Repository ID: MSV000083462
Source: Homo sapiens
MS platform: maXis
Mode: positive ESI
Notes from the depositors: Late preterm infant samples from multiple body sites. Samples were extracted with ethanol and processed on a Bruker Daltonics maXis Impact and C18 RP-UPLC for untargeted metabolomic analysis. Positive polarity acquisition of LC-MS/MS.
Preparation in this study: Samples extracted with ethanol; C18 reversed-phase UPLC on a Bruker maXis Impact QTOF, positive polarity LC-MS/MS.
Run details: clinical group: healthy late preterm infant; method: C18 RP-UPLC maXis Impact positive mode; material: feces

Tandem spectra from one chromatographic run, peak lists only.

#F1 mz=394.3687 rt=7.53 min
71.0887 111
81.0742 99
85.1058 360
89.0636 999
105.0356 118
107.0749 117
133.0923 845
141.1701 92
145.1085 87
151.1028 164
155.0182 147
177.1200 133
195.1302 590
377.3390 193

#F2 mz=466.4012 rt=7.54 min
71.0884 139
85.1049 239
89.0639 999
133.0909 947
153.0017 114
162.9856 172
177.1201 332
180.9970 821
195.1331 149
199.0081 141
237.0596 90
239.1597 108
252.1772 199
283.1841 126

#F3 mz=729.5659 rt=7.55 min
89.0642 163
133.0915 403
177.1187 168
183.2168 56
197.1279 79
206.1316 94
243.1538 176
337.2177 77
374.2732 999
374.7755 442
375.2773 163
377.2818 255
445.2513 297
446.2552 52

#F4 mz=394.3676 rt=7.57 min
71.0892 98
81.0745 65
85.1055 248
89.0633 999
95.0912 145
107.0741 97
133.0915 899
145.1080 65
147.1215 65
151.1026 327
177.1199 169
183.2195 82
195.1309 833
377.3392 162

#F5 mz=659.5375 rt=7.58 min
85.1051 116
89.0637 494
113.1373 80
133.0910 999
177.1189 549
183.2178 163
221.1456 126
271.2730 94
315.2999 92
355.2951 109
459.2977 134
641.5083 213
642.5100 79
659.5378 96

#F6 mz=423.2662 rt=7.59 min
134.9889 97
153.0005 489
162.9847 330
180.9961 999
199.0080 178

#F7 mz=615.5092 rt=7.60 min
85.1047 84
89.0632 509
113.1363 56
127.1533 69
133.0907 999
134.0937 62
177.1184 452
183.2171 171
221.1469 104
271.2732 65
315.3011 56
415.2698 145
597.4802 177
598.4813 74

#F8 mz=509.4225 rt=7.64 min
85.1041 130
89.0632 999
90.0672 73
117.0982 110
133.0902 904
134.0943 96
149.0644 215
177.1185 364
183.2199 77
221.1490 61
283.1860 73
327.2159 87
337.2202 92
507.3929 90

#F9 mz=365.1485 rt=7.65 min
105.0381 65
153.0003 64
163.0322 58
180.9999 69
251.0927 102
277.1039 67
321.2445 64
362.2497 81
362.7433 122
363.2539 58
365.1494 999

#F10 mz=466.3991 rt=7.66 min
71.0883 88
85.1043 199
89.0628 999
133.0905 944
134.0954 67
147.1230 78
151.1013 60
177.1190 332
180.9942 270
195.1297 95
239.1570 150
283.1843 204
463.2260 106
464.2293 97

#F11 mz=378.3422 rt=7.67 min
71.0897 76
85.1045 145
89.0627 999
105.0743 58
107.0752 75
133.0904 554
134.0941 80
145.1059 143
151.1022 201
159.1224 109
173.1369 52
177.1162 89
183.2203 53
195.1284 282

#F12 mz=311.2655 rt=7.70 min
105.0365 407
149.0644 999
303.1963 62
311.2652 271

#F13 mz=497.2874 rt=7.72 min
133.0908 9
169.0552 8
293.1438 18
295.1605 10
367.1501 27
367.2204 19
385.1566 15
395.2170 43
396.2191 12
423.2133 12
441.2234 152
442.2275 35
443.2303 8
497.2879 999

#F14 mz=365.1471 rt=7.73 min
89.0226 26
105.0370 48
153.0015 49
163.0816 38
180.9967 40
215.0316 32
243.1075 60
301.1587 26
317.1902 34
318.1897 28
335.2003 106
336.2064 41
365.1476 999

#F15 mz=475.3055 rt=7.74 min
123.0114 242
141.0226 865
151.0077 47
159.0340 697
169.0183 815
170.0230 65
187.0295 999
188.0330 96
197.0156 115
197.0849 49
215.0253 237
225.0839 57
243.0938 61
271.0886 62

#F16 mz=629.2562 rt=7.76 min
89.0631 18
133.0904 37
163.0809 27
177.1183 15
189.0216 20
261.1174 313
262.1226 41
287.0988 29
325.2089 67
409.1377 296
410.1429 80
507.2155 135
508.2162 48
629.2552 999

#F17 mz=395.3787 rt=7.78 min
81.0730 228
95.0886 271
105.0730 236
107.0889 183
131.0886 248
133.1050 516
145.1056 999
147.1211 500
157.1052 274
159.1215 855
161.1383 239
173.1378 352
199.1543 236
395.3790 781

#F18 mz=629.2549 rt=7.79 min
89.0631 41
133.0909 63
163.0803 29
177.1168 37
261.1171 311
262.1201 43
325.2092 93
409.1380 308
410.1423 68
507.2136 113
508.2165 38
625.9089 72
626.4113 59
629.2545 999

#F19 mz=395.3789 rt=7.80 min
81.0728 287
95.0891 307
105.0734 293
109.1047 226
119.0901 189
131.0892 284
133.1048 487
145.1056 915
147.1219 532
157.1066 205
159.1221 999
161.1371 189
173.1378 271
395.3805 637

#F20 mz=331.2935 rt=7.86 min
71.0894 77
81.0723 54
85.1041 106
95.0882 192
97.1045 46
105.0355 318
109.1052 161
149.0640 999
150.0686 109
257.2599 52
313.2806 114

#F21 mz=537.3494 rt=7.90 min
81.0748 71
86.0998 95
89.0640 168
116.0738 89
133.0898 229
177.1173 121
307.2704 440
308.2761 118
325.2092 87
327.2145 64
534.3417 108
534.8374 71
535.3376 243
537.3492 999

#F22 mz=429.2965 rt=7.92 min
125.0646 82
125.0999 115
127.0444 41
151.0787 322
169.0891 61
179.0747 423
197.0844 180
207.0712 41
225.0815 450
226.0826 43
243.0936 50
427.3514 999

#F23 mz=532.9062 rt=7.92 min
87.0475 65
117.0939 167
175.1371 98
307.2740 61
530.3869 67
531.4014 999

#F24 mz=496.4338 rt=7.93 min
85.1014 216
89.0637 378
133.0896 706
154.0930 314
177.1173 499
178.1231 206
261.1137 210
283.1837 407
307.2708 361
439.2064 452
493.3203 999
493.3694 289
493.8262 668
494.8199 259

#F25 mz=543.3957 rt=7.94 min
87.0467 378
117.0942 972
118.0950 340
133.0893 710
175.1370 447
177.1199 356
313.2119 480
331.2202 463
337.1129 999
389.2554 728
447.3060 557
505.3418 539
541.3838 445
543.3945 402

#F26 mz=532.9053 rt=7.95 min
87.0473 76
99.0837 63
115.0789 70
117.0940 112
157.1232 47
175.1415 63
530.3853 84
531.3992 999

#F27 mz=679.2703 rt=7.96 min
337.1140 530
338.1175 107
350.2658 77
350.7691 52
365.1463 999
366.1484 222
677.4985 427

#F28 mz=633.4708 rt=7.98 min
89.0618 37
121.0690 36
133.0877 44
147.0849 23
163.0836 18
165.0960 18
177.1146 20
289.2576 24
333.2934 34
337.1119 29
421.2547 18
631.4149 60
631.4437 69
633.4719 999

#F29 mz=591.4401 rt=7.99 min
411.3725 999
412.3761 307
413.3796 44
589.4430 144

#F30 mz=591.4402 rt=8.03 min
411.3726 999
412.3763 319
413.3801 54
589.4421 208

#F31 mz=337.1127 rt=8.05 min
81.0741 98
83.0878 165
93.0723 80
95.0881 199
97.1044 113
107.0900 104
109.1039 149
111.1189 86
121.1044 118
135.1201 164
149.1347 53
337.1118 999

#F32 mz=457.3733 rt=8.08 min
133.1044 52
173.1361 42
215.1476 47
403.3438 54
421.3568 342
422.3594 149
437.3517 191
438.3533 47
439.3667 116
455.3627 999

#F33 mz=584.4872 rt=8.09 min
85.1048 105
89.0622 628
133.0888 999
177.1159 428
197.2301 151
221.1423 95
241.2591 104
283.2683 115
285.2875 159
371.2342 162
395.2141 312
567.4547 189
581.3165 132
584.4896 156

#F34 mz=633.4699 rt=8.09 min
89.0610 31
133.0904 28
134.0903 21
177.1170 20
283.2708 205
284.2682 23
297.0319 19
307.2677 58
319.2049 24
337.1126 24
337.2147 64
630.4219 18
631.4283 92
633.4697 999

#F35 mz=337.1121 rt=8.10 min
121.1029 60
131.0025 36
140.9890 54
157.0162 36
169.0216 45
174.9941 38
185.0146 69
189.0070 84
201.0084 48
335.1698 42
337.1123 999

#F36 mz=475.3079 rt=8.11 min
251.0523 813
252.0550 92
307.1159 999
308.1190 164
363.1805 938
364.1840 225
419.2437 87

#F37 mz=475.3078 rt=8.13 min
139.0070 51
251.0519 851
252.0556 132
307.1165 999
308.1192 212
363.1805 940
364.1842 203
419.2422 85

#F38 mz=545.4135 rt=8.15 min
105.0351 19
127.0467 19
133.0877 26
283.2697 351
284.2736 89
337.1129 105
357.2384 19
543.3336 17
543.3978 25
545.4150 999

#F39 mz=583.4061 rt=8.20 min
117.0940 36
180.9941 14
263.0003 21
264.0071 15
277.0761 14
309.2870 22
323.0801 21
389.2551 36
447.3026 17
505.3444 22
563.3924 19
580.3593 19
581.3597 16
583.4064 999

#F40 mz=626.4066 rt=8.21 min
89.0628 43
95.0881 23
133.0886 62
144.0801 35
262.9983 38
309.2838 499
310.2849 103
437.2389 24
541.0134 33
623.0423 295
623.3938 30
623.8957 35
624.0411 70
626.4042 999

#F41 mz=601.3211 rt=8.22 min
179.0709 103
259.0388 129
309.2846 119
315.1019 326
316.1054 46
443.1889 36
471.1837 90
499.2510 74
501.2669 42
527.2473 126
528.2502 35
545.2592 138
546.2622 37
601.3214 999

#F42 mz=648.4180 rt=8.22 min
309.2831 311
310.2878 69
337.1101 999
338.1119 102
648.4178 821

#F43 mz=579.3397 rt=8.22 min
152.9976 58
162.9822 60
180.9923 450
199.0035 81
216.9932 71
219.0084 84
235.0038 309
237.0555 93
244.9886 178
262.9992 999
264.0029 97
319.0621 165
375.1271 54
449.1998 67

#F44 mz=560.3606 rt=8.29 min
89.0620 59
115.0767 46
133.0866 39
177.1135 36
265.2552 24
309.2823 594
310.2841 139
557.3466 49
557.8508 38
560.3602 999

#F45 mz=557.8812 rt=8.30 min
89.0604 72
95.0849 40
115.0765 80
133.0865 89
309.2824 999
310.2843 192
311.2881 45

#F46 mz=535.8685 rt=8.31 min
89.0617 50
95.0873 74
101.0625 85
109.1013 41
121.1024 42
133.0861 97
177.1117 66
265.2580 55
309.2812 999
310.2841 271
363.1752 42

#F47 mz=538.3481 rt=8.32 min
81.0699 22
89.0612 22
97.1018 24
101.0600 34
133.0888 34
163.0767 22
218.1037 24
309.2816 526
310.2856 126
535.3416 38
535.8394 35
536.3395 25
538.3460 999

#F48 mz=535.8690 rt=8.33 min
89.0611 67
101.0599 127
121.1016 42
133.0885 41
135.1200 43
238.9975 58
309.2826 999
310.2866 222
363.1791 83
533.3824 48

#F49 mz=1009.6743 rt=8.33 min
89.0605 15
133.0862 21
177.1144 14
309.2808 113
310.2842 100
311.2884 19
1005.7262 32
1006.7280 21
1007.7318 12
1009.6746 999

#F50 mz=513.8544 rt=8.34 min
81.0723 54
89.0606 51
133.0858 51
309.2812 999
310.2590 48
310.2829 105
363.1724 50
511.3637 63

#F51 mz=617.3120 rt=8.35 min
179.0697 101
259.0366 138
269.1386 219
275.0307 73
315.0990 268
331.0913 70
333.1113 56
389.1735 98
477.9937 51
515.2452 50
540.0098 112
543.2363 72
561.2496 102
617.3120 999

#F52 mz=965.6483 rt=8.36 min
89.0598 11
133.0873 30
177.1138 14
309.2810 87
310.2859 72
311.2870 20
354.3123 6
619.3384 6
961.6945 20
962.6914 17
963.6260 7
963.7009 7
964.0419 6
965.6470 999

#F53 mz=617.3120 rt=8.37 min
167.0694 63
179.0693 137
259.0368 151
269.1387 260
275.0309 81
315.0992 338
331.0959 72
389.1734 101
477.9939 71
540.0113 141
543.2350 82
558.0200 65
561.2467 95
617.3113 999

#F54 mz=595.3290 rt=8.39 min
89.0227 102
99.0080 331
145.0876 136
152.9973 180
155.0725 260
162.9812 224
173.0841 111
180.9920 999
199.0024 230
237.0550 194
253.0468 113
262.9985 185
297.0062 121
409.1285 138

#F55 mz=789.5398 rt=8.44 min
133.0876 9
184.0739 19
309.2809 59
310.2854 67
311.2877 18
337.1075 6
551.3270 18
789.5398 999

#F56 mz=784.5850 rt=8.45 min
89.0613 59
133.0865 102
177.1140 48
309.2812 999
310.2841 195
784.5817 51

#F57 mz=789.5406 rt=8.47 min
133.0863 25
184.0748 71
309.2817 75
310.2836 59
311.2933 34
337.1053 23
445.2413 14
551.3361 18
605.5524 13
786.5147 15
787.4460 16
787.5013 15
787.5449 20
789.5404 999

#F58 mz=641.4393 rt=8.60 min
117.0914 30
157.1041 16
175.1338 39
233.1773 20
297.2816 35
313.2060 14
325.2016 41
337.1049 39
389.2587 19
447.2943 29
505.3386 21
563.3827 20
621.4194 18
641.4417 999

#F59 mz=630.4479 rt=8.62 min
115.0763 185
117.0915 999
175.1349 697
233.1763 361
255.1612 178
313.2014 274
331.2129 189
371.2432 201
389.2562 461
447.2949 375
505.3380 473
563.3821 359
564.3840 171
621.4205 260

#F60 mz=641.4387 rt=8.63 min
117.0916 38
175.1356 23
233.1754 12
303.1396 20
313.2005 17
325.2002 47
331.2138 13
337.1072 24
389.2565 28
447.2950 30
505.3415 26
563.3770 16
638.4341 13
641.4406 999
